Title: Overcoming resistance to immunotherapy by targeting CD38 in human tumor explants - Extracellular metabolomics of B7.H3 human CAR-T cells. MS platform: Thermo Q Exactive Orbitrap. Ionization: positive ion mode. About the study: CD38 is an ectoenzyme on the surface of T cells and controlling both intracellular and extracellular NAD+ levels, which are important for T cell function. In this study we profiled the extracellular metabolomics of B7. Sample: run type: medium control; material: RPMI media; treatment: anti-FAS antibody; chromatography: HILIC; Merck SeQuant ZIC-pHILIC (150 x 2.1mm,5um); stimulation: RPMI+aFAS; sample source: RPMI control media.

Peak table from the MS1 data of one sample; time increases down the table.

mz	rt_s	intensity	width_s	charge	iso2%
84.911	1074	4.1e5	9	-	-
106.989	1074	3.8e5	14	-	-
700.768	1074	3.8e5	25	-	-
413.266	1074	3.6e5	37	-	-
186.957	1074	3.5e5	31	-	-
84.045	1074	3.2e5	64	-	-
340.904	1075	6.8e5	8	-	-
407.189	1075	5.6e5	32	-	-
600.284	1075	5.1e5	13	-	-
823.295	1075	4.9e5	21	-	-
128.971	1076	4.3e5	7	-	-
146.925	1077	9.9e5	5	-	-
128.994	1079	1.0e6	10	-	-
128.964	1079	6.1e5	22	-	-
630.785	1082	1.1e6	10	-	-
652.767	1082	8.8e5	9	-	-
754.785	1082	6.0e5	9	-	-
816.788	1082	4.9e5	8	-	-
798.750	1082	4.9e5	9	-	-
776.767	1082	4.6e5	8	-	-
900.769	1082	4.3e5	8	-	-
736.750	1082	4.3e5	8	-	-
820.731	1082	3.9e5	10	-	-
140.972	1082	3.7e5	35	-	-
168.954	1082	3.2e5	9	-	-
292.889	1082	2.8e5	10	-	-
186.944	1082	2.7e5	17	-	-
922.749	1082	2.7e5	10	-	-
502.839	1084	1.8e6	10	-	-
608.804	1084	1.4e6	9	-	-
542.858	1084	1.4e6	9	-	-
586.822	1084	1.3e6	8	-	-
546.804	1084	1.3e6	9	-	-
670.804	1084	1.3e6	9	-	-
608.777	1084	1.2e6	9	-	-
564.840	1084	1.2e6	10	-	-
648.822	1084	1.1e6	7	-	-
692.785	1084	1.1e6	9	-	-
714.767	1084	9.1e5	10	-	-
674.748	1084	8.0e5	8	-	-
436.841	1084	7.7e5	9	-	-
732.804	1084	7.2e5	10	-	-
838.767	1084	6.5e5	8	-	-
144.920	1084	3.9e5	16	-	-
770.759	1084	3.3e5	9	-	-
780.713	1084	3.2e5	7	-	-
854.740	1084	3.2e5	8	-	-
710.822	1084	3.1e5	7	-	-
758.730	1084	2.8e5	7	-	-
502.813	1085	3.0e6	10	-	-
440.839	1085	2.7e6	10	-	-
568.785	1085	2.6e6	11	1	8
268.902	1085	2.2e6	9	-	-
524.822	1085	1.9e6	10	-	-
480.858	1085	1.7e6	10	-	-
584.759	1085	1.4e6	8	-	-
330.877	1085	1.4e6	9	-	-
144.921	1085	9.4e5	6	-	-
374.867	1085	7.8e5	10	-	-
562.777	1085	7.6e5	9	-	-
540.796	1085	6.7e5	10	-	-
624.776	1085	6.2e5	9	-	-
646.759	1085	5.4e5	9	-	-
668.742	1085	5.2e5	6	-	-
708.760	1085	5.2e5	8	-	-
624.751	1085	4.9e5	8	-	-
686.777	1085	4.5e5	10	-	-
748.777	1085	4.2e5	10	-	-
752.722	1085	3.6e5	5	-	-
836.705	1085	3.2e5	3	-	-
478.795	1086	2.8e6	10	1	18
518.787	1086	1.5e6	9	-	-
312.892	1086	1.3e6	13	-	-
456.813	1086	1.2e6	12	-	-
602.796	1086	6.0e5	10	-	-
690.722	1086	4.9e5	7	-	-
730.742	1086	3.9e5	8	-	-
520.786	1086	3.3e5	7	-	-
684.714	1086	2.6e5	8	-	-
518.813	1087	9.0e5	12	-	-
228.910	1087	7.3e5	15	-	-
558.831	1087	7.1e5	14	-	-
600.733	1087	6.8e5	9	-	-
580.814	1087	6.7e5	12	-	-
664.796	1087	5.4e5	10	-	-
346.851	1087	4.6e5	9	-	-
452.816	1087	3.5e5	7	-	-
336.872	1087	3.3e5	9	-	-
724.733	1087	2.8e5	9	-	-
434.831	1089	1.6e6	12	-	-
534.762	1089	6.2e5	10	-	-
240.886	1089	5.8e5	14	-	-
640.751	1089	3.9e5	8	-	-
662.733	1089	3.5e5	8	-	-
578.751	1089	3.5e5	9	-	-
556.769	1089	3.4e5	10	-	-
350.848	1090	2.3e6	14	-	-
428.797	1090	2.0e6	12	-	-
494.769	1090	1.5e6	10	-	-
144.923	1090	1.1e6	6	-	-
496.831	1090	7.6e5	10	-	-
284.876	1090	7.6e5	14	-	-
472.787	1090	7.6e5	10	-	-
328.866	1090	7.0e5	10	-	-
534.787	1090	4.2e5	12	-	-
430.795	1090	4.2e5	12	-	-
618.769	1090	3.9e5	9	-	-
702.751	1090	3.8e5	10	-	-
244.884	1090	3.5e5	16	-	-
496.767	1090	3.2e5	9	-	-
616.706	1090	3.2e5	8	-	-
352.846	1090	3.0e5	10	-	-
366.822	1091	1.0e6	13	-	-
450.805	1091	8.6e5	12	-	-
510.743	1091	7.6e5	14	-	-
80.954	1091	7.4e5	18	-	-
512.805	1091	6.3e5	10	-	-
412.848	1091	5.9e5	13	-	-
574.806	1091	4.6e5	13	-	-
596.788	1091	4.4e5	12	-	-
550.736	1091	3.5e5	13	-	-
164.898	1091	3.5e5	12	-	-
344.840	1091	3.4e5	13	-	-
740.707	1091	2.6e5	8	-	-
528.780	1092	2.8e5	12	-	-
118.086	1093	2.8e6	13	-	-
444.771	1093	7.1e5	16	-	-
428.821	1093	3.7e5	14	-	-
216.868	1094	2.1e6	15	-	-
404.778	1094	9.9e5	16	-	-
488.761	1094	3.5e5	13	-	-
160.895	1094	3.4e5	10	-	-
420.752	1095	3.2e5	16	-	-
526.717	1095	3.1e5	19	-	-
298.814	1097	2.0e6	14	-	-
338.806	1097	1.5e6	15	-	-
96.928	1097	1.1e6	17	-	-
300.812	1097	6.0e5	14	-	-
382.796	1097	6.0e5	14	-	-
218.866	1097	5.1e5	14	-	-
340.804	1097	4.0e5	13	-	-
466.779	1097	3.9e5	16	-	-
160.909	1097	3.3e5	14	-	-
260.858	1097	3.2e5	15	-	-
460.745	1097	3.2e5	14	-	-
406.776	1097	3.2e5	17	-	-
354.780	1098	3.1e5	15	-	-
250.051	1101	2.2e6	38	1	9
348.662	1102	2.6e5	24	2	-
277.095	1104	2.7e5	28	-	-
210.089	1105	4.9e5	30	-	-
129.066	1108	3.1e5	114	-	-
360.170	1110	1.2e6	27	-	-
360.671	1116	4.2e5	25	2	-
130.086	1117	3.5e5	133	-	-
132.077	1120	4.8e5	8	-	-
340.882	1129	1.9e6	5	-	-
380.875	1129	1.2e6	5	-	-
356.856	1129	8.7e5	18	-	-
446.847	1129	7.4e5	5	-	-
168.946	1129	6.7e5	54	-	-
396.849	1129	6.0e5	17	-	-
486.840	1129	4.6e5	5	-	-
194.115	1129	4.1e5	49	-	-
462.821	1129	3.8e5	16	-	-
208.939	1129	3.3e5	5	-	-
424.865	1129	2.7e5	5	-	-
318.900	1129	2.6e5	11	-	-
186.944	1132	5.3e5	12	-	-
82.014	1132	4.0e5	5	-	-
226.937	1132	3.7e5	22	-	-
292.908	1132	2.9e5	5	-	-
158.154	1138	6.0e5	117	-	-
291.127	1138	2.6e5	89	-	-
83.060	1141	2.0e6	36	1	-
88.076	1141	1.4e6	82	1	-
104.071	1141	1.2e6	56	-	-
74.097	1141	1.1e6	46	-	-
105.042	1141	4.5e5	11	-	-
81.045	1141	3.6e5	19	-	-
292.142	1148	1.1e6	112	-	-
144.066	1149	7.1e5	68	1	-
149.024	1149	6.3e5	102	-	-
168.139	1149	4.7e5	105	-	-
128.107	1149	3.9e5	96	-	-
170.118	1149	2.6e5	68	-	-
155.107	1150	3.1e5	56	-	-
343.145	1154	2.7e6	29	2	-
290.124	1154	2.0e6	84	-	-
228.196	1154	4.8e5	106	1	-
176.123	1154	4.6e5	85	-	-
109.101	1154	4.3e5	101	-	-
392.288	1159	3.3e5	126	-	-
166.098	1159	2.8e5	119	-	-
130.050	1161	3.7e5	102	-	-
292.643	1161	2.8e5	60	-	-
600.285	1162	6.9e5	98	-	-
147.077	1165	2.9e5	68	-	-
296.926	1167	3.7e5	56	-	-
391.285	1168	1.2e6	133	-	-
